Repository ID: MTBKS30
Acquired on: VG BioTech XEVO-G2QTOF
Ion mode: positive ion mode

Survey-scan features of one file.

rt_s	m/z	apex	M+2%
451	148.060	1.3e2	-
451	197.154	1.2e2	-
451	147.075	1.1e2	-
451	163.038	2.8e2	-
451	223.984	1.2e2	-
452	111.521	3.6e2	-
452	295.228	2.2e2	-
452	89.506	1.2e2	-
452	130.967	1.5e2	-
452	147.928	1.8e2	-
453	293.212	1.1e2	-
453	154.991	1.5e2	-
453	186.987	1.1e2	-
454	223.991	1.4e2	-
454	141.984	1.6e2	-
454	181.157	1.5e2	-
454	355.100	1.2e2	-
454	580.331	2.1e2	-
454	147.930	1.4e2	-
454	91.502	1.2e2	-
455	169.975	1.8e2	-
455	102.035	1.1e2	-
455	109.520	1.1e2	-
455	111.524	2.1e2	-
455	195.993	1.3e2	-
455	167.143	1.1e2	-
455	185.152	1.9e2	-
456	223.991	2.2e2	-
456	130.966	1.9e2	-
456	251.206	1.4e2	-
456	90.505	2.4e2	-
456	130.962	1.8e2	-
456	130.050	1.1e2	-
456	91.506	1.8e2	-
456	171.147	1.1e2	-
457	209.055	2.8e2	-
457	113.016	2.3e2	-
457	190.957	1.1e2	-
457	213.186	1.1e2	-
458	225.187	1.1e2	-
458	130.045	1.1e2	-
458	355.102	1.3e2	-
458	223.987	1.2e2	-
458	154.990	1.1e2	-
458	186.982	2.3e2	-
458	251.203	1.3e2	-
458	186.955	2.4e2	-
458	149.932	1.3e2	-
459	148.058	1.6e2	-
459	111.523	3.1e2	-
459	449.109	1.4e2	-
459	209.063	2.2e2	-
460	186.953	1.8e2	-
460	199.168	1.8e2	-
460	185.150	1.2e2	-
460	91.501	1.2e2	-
460	91.504	1.8e2	-
460	148.057	1.6e2	-
460	130.051	1.3e2	-
462	552.217	2.6e2	-
462	494.176	1.5e2	-
462	316.098	3.1e2	-
462	184.981	2.3e2	-
462	345.600	2.2e2	-
462	324.087	1.5e2	-
462	551.147	1.3e2	-
462	195.992	1.3e2	-
462	1038.402	1.3e2	-
463	305.574	3.4e2	-
463	308.112	3.2e2	-
463	156.987	1.2e2	-
463	199.986	1.1e2	-
463	1022.386	3.7e2	-
463	651.136	3.2e2	-
463	327.081	1.3e2	-
463	523.207	1.1e2	-
463	610.133	1.1e2	-
464	89.506	1.4e2	-
464	346.101	1.2e2	-
464	190.960	1.1e2	-
464	147.931	1.4e2	-
464	326.584	1.2e2	-
465	608.154	1.4e2	-
465	580.180	1.1e2	-
465	325.590	3.2e2	-
465	269.213	2.3e2	-
465	130.048	1.5e2	-
465	181.159	1.4e2	-
465	295.234	1.2e2	-
465	345.607	1.1e2	-
465	139.983	1.2e2	-
466	158.004	1.7e2	-
466	147.928	1.4e2	-
466	184.989	2.9e2	-
467	163.038	2.8e2	-
467	165.978	1.1e2	-
467	91.500	1.1e2	-
467	90.507	3.3e2	-
467	251.199	1.3e2	-
467	149.928	1.4e2	-
467	182.965	1.3e2	-
468	153.127	1.7e2	-
468	223.991	1.2e2	-
468	90.504	3.0e2	-
469	154.991	1.2e2	-
469	185.154	1.5e2	-
469	281.246	2.1e2	-
469	186.955	1.6e2	-
471	110.021	2.1e2	-
471	190.958	1.1e2	-
471	188.957	1.5e2	-
471	149.934	1.2e2	-
472	199.169	2.2e2	-
472	213.185	1.1e2	-
472	171.147	1.1e2	-
472	110.019	3.1e2	-
472	512.203	1.4e2	-
472	182.961	1.2e2	-
472	307.164	1.1e2	-
472	94.046	1.5e2	-
472	197.152	1.2e2	-
472	140.994	1.1e2	-
473	91.503	1.7e2	-
473	269.218	1.6e2	-
473	318.305	1.4e2	-
473	181.161	1.3e2	-
473	251.194	1.2e2	-
473	130.007	1.2e2	-
473	94.043	1.2e2	-
473	190.956	1.4e2	-
473	130.051	1.2e2	-
473	182.957	1.2e2	-
474	186.982	2.3e2	-
474	190.960	1.4e2	-
474	156.987	1.2e2	-
474	153.130	1.5e2	-
474	141.958	1.1e2	-
474	269.213	2.6e2	-
474	147.931	1.8e2	-
474	160.097	1.3e2	-
474	132.533	1.1e2	-
474	251.199	2.5e2	-
474	511.196	1.2e2	-
475	90.507	3.1e2	-
475	140.994	1.4e2	-
475	449.105	1.1e2	-
475	112.519	1.9e2	-
475	110.022	1.9e2	-
475	148.062	1.2e2	-
475	190.954	1.1e2	-
475	141.980	1.1e2	-
476	163.035	1.9e2	-
476	94.043	1.5e2	-
476	149.931	1.4e2	-
477	142.127	2.0e2	-
477	102.034	1.8e2	-
477	195.995	1.7e2	-
477	182.962	1.2e2	-
477	169.979	2.1e2	-
477	213.186	1.8e2	-
477	131.533	1.5e2	-
477	140.996	1.1e2	-
478	190.958	1.8e2	-
478	149.934	1.2e2	-
478	186.958	1.3e2	-
478	156.990	1.1e2	-
478	269.210	2.0e2	-
478	511.197	1.6e2	-
478	186.985	1.4e2	-
479	153.127	1.7e2	-
479	279.224	1.1e2	-
479	355.103	1.3e2	-
479	158.004	1.2e2	-
479	163.040	2.2e2	-
479	130.962	1.9e2	-
479	213.180	1.1e2	-
479	139.990	2.9e2	-
479	89.506	1.4e2	-
479	151.033	1.1e2	-
481	251.204	1.8e2	-
481	102.034	1.5e2	-
481	200.124	1.3e2	-
481	281.246	3.1e2	-
481	91.504	2.5e2	-
481	160.101	1.3e2	-
482	295.230	1.6e2	-
482	128.950	1.4e2	-
482	132.532	1.3e2	-
482	130.967	1.5e2	-
482	94.045	1.5e2	-
482	251.196	1.5e2	-
482	101.071	1.2e2	-
482	149.931	1.4e2	-
483	163.037	3.2e2	-
483	269.216	1.6e2	-
483	367.188	1.2e2	-
483	213.191	1.1e2	-
484	188.955	1.2e2	-
484	148.059	1.6e2	-
484	182.962	1.5e2	-
